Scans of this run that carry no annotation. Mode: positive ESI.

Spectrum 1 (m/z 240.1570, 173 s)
140.1079, 999
112.0762, 250
126.1277, 130
90.0680, 114
114.0898, 111
106.0647, 98
141.1062, 98
195.0038, 98
212.0035, 90
96.0843, 87
138.0610, 84
79.0560, 81
96.0418, 73
110.0572, 73
181.0545, 68
177.1497, 65
135.9937, 62
151.0423, 60
157.0671, 60
141.1152, 57
109.0300, 57
115.0632, 57

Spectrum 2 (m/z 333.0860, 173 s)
275.1100, 999
144.0454, 529
174.0541, 129
144.0529, 123
141.0529, 87
145.0758, 84
239.0535, 82
276.1115, 82
172.0757, 80
172.1144, 73
274.9815, 67
287.0836, 64
86.0979, 62
206.0910, 62
316.1345, 62
146.0624, 58
149.0665, 58
127.0415, 56
177.0574, 56
273.1305, 56
158.0726, 53
228.0532, 53

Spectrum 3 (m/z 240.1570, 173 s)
140.1061, 999
140.1129, 312
177.1372, 255
141.1121, 189
222.1750, 161
148.1224, 129
222.1870, 127
153.0564, 108
222.1277, 101
147.0284, 99
81.0461, 86
223.1960, 80
123.0500, 73
162.0255, 71
196.1067, 71
134.9677, 67
93.9887, 65
110.0916, 62
151.0391, 60
122.0569, 58
99.0471, 56
113.1101, 56

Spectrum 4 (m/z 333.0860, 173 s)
275.1082, 999
144.0511, 188
287.1153, 156
144.0428, 119
276.1159, 101
230.1176, 72
316.2358, 68
204.9799, 59
126.0773, 51
276.1257, 50
135.0299, 50
315.1377, 49
149.0577, 47
216.1044, 46
114.0904, 39
148.0219, 37
159.1093, 37
172.0014, 34
298.0543, 34
274.0949, 33
133.0985, 32
185.0987, 32

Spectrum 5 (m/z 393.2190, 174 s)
270.0838, 999
303.1195, 922
293.0703, 832
376.1719, 812
236.1453, 691
243.1195, 691
151.0899, 640
251.1178, 640
232.0061, 602
287.2010, 602
208.1217, 576
268.1583, 563
288.0632, 550
286.1895, 525
193.0937, 500
351.0265, 474
247.1318, 461
333.1968, 461
309.1718, 422
352.1439, 422
292.1680, 409
214.0586, 397

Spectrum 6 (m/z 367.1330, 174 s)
175.0926, 999
175.0828, 760
163.0889, 439
190.1002, 294
279.1445, 289
189.1069, 286
147.0924, 274
306.1448, 271
289.1374, 254
279.1308, 230
220.1117, 223
306.1559, 213
305.1328, 176
189.0686, 159
259.1220, 159
215.1273, 146
163.0800, 144
349.1456, 142
206.1601, 140
259.0372, 135
305.1124, 130
351.1738, 122

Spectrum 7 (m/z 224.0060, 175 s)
120.0479, 999
178.0323, 694
120.0430, 555
97.9682, 296
105.0612, 189
132.0846, 181
93.9755, 170
117.0580, 143
142.9107, 140
143.0798, 121
124.8961, 110
150.0370, 104
193.1377, 99
149.0229, 93
94.9697, 88
92.9686, 80
97.9359, 77
83.0613, 71
205.1080, 69
81.0680, 66
97.0647, 66
121.0443, 66

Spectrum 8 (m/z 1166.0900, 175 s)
1160.3931, 999
1160.7129, 741
1081.3702, 556
1159.7201, 466
567.1714, 376
1160.0786, 360
812.2814, 323
1161.0643, 321
1120.2172, 285
531.1655, 188
972.0726, 188
1059.1996, 188
553.5248, 180
971.1406, 180
1053.2501, 180
655.0278, 173
942.3499, 165
1161.0352, 165
767.2672, 158
1000.1271, 158
681.3323, 143
887.3446, 143

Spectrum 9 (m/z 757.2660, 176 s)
757.2712, 999
650.0312, 25
490.0880, 18
532.2370, 16
169.0961, 14
399.1199, 14
281.0457, 13
474.0632, 13
467.0901, 13
583.1340, 13
739.3435, 13
731.1647, 12
307.0893, 11
399.2685, 11
468.2266, 11
580.8267, 11
96.0468, 10
400.1784, 10
483.1378, 10
694.3422, 10
180.0823, 10
387.0684, 10

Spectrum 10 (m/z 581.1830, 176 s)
359.2027, 999
365.1219, 859
243.1052, 836
127.0561, 767
519.0215, 767
257.0404, 697
366.0207, 674
282.1488, 651
391.2162, 627
369.2745, 581
396.1473, 581
190.0824, 558
368.0922, 558
380.1860, 558
535.1464, 534
185.0348, 511
354.9074, 511
142.0450, 488
306.0492, 488
432.1988, 488
504.2068, 488
563.3033, 488

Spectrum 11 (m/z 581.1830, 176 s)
406.0982, 999
260.1125, 922
255.0462, 634
292.0441, 615
395.9396, 596
538.2249, 596
213.0856, 576
413.1312, 576
553.2955, 576
352.1731, 538
518.2629, 538
313.0355, 519
183.1134, 500
241.1697, 500
276.0730, 500
249.0744, 474
287.1799, 461
331.0901, 461
381.1439, 461
550.2372, 461
368.1530, 442
329.0847, 423

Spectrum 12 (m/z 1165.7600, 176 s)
1161.0688, 999
1160.3922, 624
1161.0400, 384
719.5778, 339
1149.4651, 303
768.8447, 294
1086.7234, 294
1119.6108, 294
1128.8395, 294
1154.0551, 276
458.1772, 258
1157.4113, 241
1160.0302, 232
1160.0677, 232
221.1339, 223
1093.3776, 223
1040.5637, 214
1159.7450, 214
1151.4260, 196
1023.9935, 187
1017.1072, 178
1155.9474, 178

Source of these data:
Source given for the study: cover crops
Preparation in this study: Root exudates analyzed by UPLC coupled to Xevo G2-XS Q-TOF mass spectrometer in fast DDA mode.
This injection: material: root exudate
Data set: CoverCrop RootExudates LCMS/MS DDA
